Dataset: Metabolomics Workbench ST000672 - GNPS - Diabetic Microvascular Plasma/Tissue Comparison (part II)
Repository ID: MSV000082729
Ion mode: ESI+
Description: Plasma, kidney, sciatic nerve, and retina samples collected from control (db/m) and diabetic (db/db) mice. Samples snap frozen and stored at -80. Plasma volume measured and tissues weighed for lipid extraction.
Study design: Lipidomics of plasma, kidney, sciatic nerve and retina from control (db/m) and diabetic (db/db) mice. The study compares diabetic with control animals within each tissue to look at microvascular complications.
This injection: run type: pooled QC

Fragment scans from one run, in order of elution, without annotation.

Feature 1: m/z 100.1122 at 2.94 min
100.1145:72
83.0877:78
55.0580:100
53.0431:5

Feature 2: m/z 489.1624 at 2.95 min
489.1624:8
453.2084:5
429.2730:26
429.2522:12
429.2335:12
429.1054:4
429.0859:5
386.9705:5
344.9801:9
328.9587:4
326.9610:100
312.9967:10
312.9775:13
295.1902:29
269.9811:10
252.9824:8
97.1017:20
55.0596:5

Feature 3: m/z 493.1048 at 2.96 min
493.1066:10
446.9697:25
420.2348:18
390.9922:9
388.9930:9
386.9951:14
386.9694:100
373.0013:20
372.9482:11
370.9379:36
370.0564:11
364.1692:21
327.9649:13
326.9535:17
316.9831:8
312.9798:14
310.8863:8
251.0488:5
102.1284:9
59.0619:3

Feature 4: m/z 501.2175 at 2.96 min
501.2199:33
483.2306:7
386.9828:5
373.0957:26
355.0866:9
331.0635:7
326.9624:9
313.0394:15
289.0038:20
286.9886:7
270.9945:40
268.9783:100
254.9723:8
254.9575:5
252.9863:9
88.1182:3

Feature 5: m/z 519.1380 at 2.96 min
519.1360:45
503.0993:15
502.2212:10
502.2070:5
502.1870:3
484.3684:13
484.2318:22
442.1710:6
415.0233:15
405.9386:6
399.0592:9
386.9671:33
386.9483:6
374.0979:61
373.0977:17
341.0143:19
332.0583:13
331.0509:5
331.0007:8
327.9662:5
326.9905:5
326.9701:45
312.9899:25
290.0026:39
289.0002:31
281.0542:100
271.9925:19
270.9996:14
269.9760:59
268.9880:12
268.9754:51
265.0157:12
253.9898:9
207.0281:6
147.0673:20

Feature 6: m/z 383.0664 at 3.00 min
383.0640:26
323.2542:4
323.2249:57
322.9989:5
322.9585:4
322.9097:5
322.2064:4
313.0191:7
312.9863:100
310.9687:21
291.2707:4
268.9930:4
268.9742:10
252.9567:9
236.9546:7
73.0483:11

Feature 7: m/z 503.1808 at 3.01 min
503.1819:10
485.1770:13
445.2932:7
443.2817:41
443.2655:71
443.1186:6
441.2004:7
401.0681:8
399.0482:5
386.9772:14
383.2719:9
383.2480:51
383.2271:5
383.0681:16
383.0536:5
341.0263:4
333.0469:10
328.9708:13
326.9683:100
323.2323:73
312.9874:58
310.9669:8
309.2111:57
291.0031:5
281.0510:11
270.9752:15
269.9745:12
253.9819:5
221.0888:9

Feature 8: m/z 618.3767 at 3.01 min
618.3837:100
531.2787:7
531.2539:8
522.9391:2
462.9488:4
454.1994:3
454.1723:3
397.2134:3
119.0824:2
100.1192:3
88.1132:38
88.0780:1

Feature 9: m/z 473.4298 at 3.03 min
473.4329:100
455.1576:14
417.2158:10
413.2684:31
413.1227:10
336.1914:34
326.9731:54
316.1858:6
272.9928:6
270.9736:8
268.9844:22
88.1140:91
59.0636:13

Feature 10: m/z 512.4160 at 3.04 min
512.4113:100
495.4160:3
495.3827:17
495.3235:2
495.1027:3
454.2397:4
452.2701:3
452.2430:3
435.0665:3
432.9916:10
432.9685:2
392.9846:9
388.9949:5
388.9638:53
387.9732:12
386.9634:23
375.0145:5
374.9957:15
374.9494:4
372.9891:15
372.9346:3
349.1803:3
328.9754:3
328.9485:2
327.9731:6
327.2051:30
326.9676:3
326.9561:3
312.9615:8
283.1635:3
259.1765:5
177.1112:9
133.0869:11
100.1179:4
89.0611:5

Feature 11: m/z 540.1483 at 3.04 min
523.1727:9
523.1453:18
523.0782:72
522.3724:27
505.1218:35
505.0811:100
505.0473:26
489.0542:56
482.2073:9
481.2001:39
460.9891:55
460.9649:66
415.0233:16
404.9596:47
403.9789:32
402.9625:24
400.9900:89
388.9754:35
387.9610:23
372.9701:15
372.9442:23
355.0891:7
328.9690:36
327.1884:7
326.9753:14
298.9314:7
281.0537:53
266.9940:29
207.0231:11
186.0727:5
184.0758:16

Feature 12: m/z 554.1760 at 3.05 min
554.1778:29
537.1514:10
519.1381:6
386.9696:4
371.1005:100
355.0681:77
341.0190:3
297.0818:7
281.0500:28
266.9981:25
223.0628:25
207.0322:12

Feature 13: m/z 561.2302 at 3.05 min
561.2226:100
525.4608:12
463.9653:33
400.9717:7
326.9695:23
59.0640:29

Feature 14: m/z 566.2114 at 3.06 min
566.2150:19
549.2171:7
549.2020:5
549.1780:24
549.1295:4
489.1115:24
465.0848:6
461.9588:5
447.0928:4
447.0699:9
429.0926:10
429.0664:5
423.0446:6
423.0364:5
405.0462:8
402.9585:17
400.9901:6
387.0275:3
386.9643:38
386.9344:4
380.9934:12
362.9827:40
344.9763:18
328.9662:15
326.9646:100
314.9422:4

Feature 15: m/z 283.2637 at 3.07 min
283.2598:100
266.9980:20
265.2505:65
265.1562:10
252.9863:51
247.2473:14
236.9493:19
227.0854:21
223.0937:27
223.0514:50
196.1446:15
191.1903:13
182.0621:17
181.1644:8
177.1575:20
171.0266:24
163.0270:39
162.9947:8
140.1470:14
140.0384:7
121.1002:15
114.9594:76
112.0442:19
109.0940:13
107.0823:22
102.9760:6
102.9700:42
97.1012:15
97.0692:12
81.0734:17
69.0721:23
57.0732:9

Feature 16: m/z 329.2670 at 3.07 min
327.0087:5
326.9689:100
325.9516:4
312.9743:7
312.9476:14
312.1933:5
298.9201:19
296.9161:6
280.9599:3
270.9702:6
268.9790:33
254.9772:4
254.9587:3
252.9932:30
252.9433:15
251.0010:19
228.1168:10
176.9878:20
174.9945:20
98.9838:52

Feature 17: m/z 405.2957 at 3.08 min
405.2944:100
402.9898:1
402.9728:2
388.9312:2
388.9099:2
388.3368:1
388.3201:1
386.9792:11
386.9501:2
386.9279:2
345.2120:2
342.9984:1
330.9575:2
328.9675:4
327.0151:2
326.9972:2
326.9658:7
326.9540:2
323.2271:14
322.2153:2
312.9847:2
263.1444:1
243.1421:1
220.1425:1
207.0344:1

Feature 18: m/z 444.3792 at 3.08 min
444.3818:31
427.3173:8
427.2948:4
427.1754:4
426.2755:7
402.0745:18
384.2564:28
384.2368:5
384.0911:11
384.0652:15
342.2381:4
329.9838:4
329.9638:6
327.9689:98
326.9692:35
324.2281:100
323.2228:42
315.2030:4
315.1784:7
313.9880:62
312.9920:14
311.9746:10
310.2116:52
309.2119:17
252.9768:13
209.1161:3
100.1143:22
73.0505:3
59.0707:4
59.0635:5

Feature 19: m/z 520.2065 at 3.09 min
520.2081:9
503.1805:8
485.1711:11
443.1218:43
401.0753:14
387.9666:4
383.0644:34
328.9805:4
326.9655:100
312.9864:75
310.9721:3
184.0741:4

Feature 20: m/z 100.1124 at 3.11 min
100.1139:78
83.0872:71
55.0573:100
53.0415:4

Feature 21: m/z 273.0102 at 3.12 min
271.0001:10
270.9789:100
256.9518:40
254.9967:20
254.9824:52
254.9427:94
252.9805:46
238.9738:10
238.9607:10
238.9462:26
236.9591:21
226.9055:33
194.9780:22
194.9622:9
192.9808:9
102.0945:3

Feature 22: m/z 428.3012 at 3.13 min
428.2998:100
410.2855:13
387.2372:8
368.2943:12
368.2787:17
327.9752:12
327.9594:35
327.2211:55
308.2627:15
308.2474:37
307.2401:8
281.0146:7
271.1515:35
253.9871:12
252.9859:23
176.0486:6
165.0913:6
102.1284:24
100.1169:16
100.1104:3
88.1148:24

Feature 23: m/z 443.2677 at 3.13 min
443.2692:34
401.0698:4
383.2865:4
383.2645:6
383.2446:13
383.0735:6
341.2376:4
326.9664:27
323.2231:100
312.9855:19
309.2087:33

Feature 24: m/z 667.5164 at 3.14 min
667.5153:100
607.5002:12
383.2487:5
323.2254:16
309.2070:23
308.2314:1

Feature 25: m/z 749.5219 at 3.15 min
749.5197:85
707.5111:4
689.4932:100
629.4756:51
615.4686:18
465.2488:30
405.2968:14
405.2233:11
391.2105:9

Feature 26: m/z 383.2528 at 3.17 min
383.2550:40
323.2259:100
312.9801:4
268.9793:8
252.9459:4

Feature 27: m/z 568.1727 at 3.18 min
568.1754:6
491.0946:9
460.9508:5
449.0415:5
446.9683:10
431.0300:7
402.9641:17
388.9821:8
386.9671:100

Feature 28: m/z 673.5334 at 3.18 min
673.5305:56
613.4991:9
389.2583:5
367.2815:15
329.2409:100

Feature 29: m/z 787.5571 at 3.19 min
787.5599:100
727.5384:29
667.5121:4
653.5143:2
635.4911:6
503.2036:3
443.2662:52
401.2568:6
383.2504:6
309.2101:17
184.0749:7

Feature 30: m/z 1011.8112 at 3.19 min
1011.8074:100
727.5402:11
667.5160:93
653.4955:3
309.2078:6
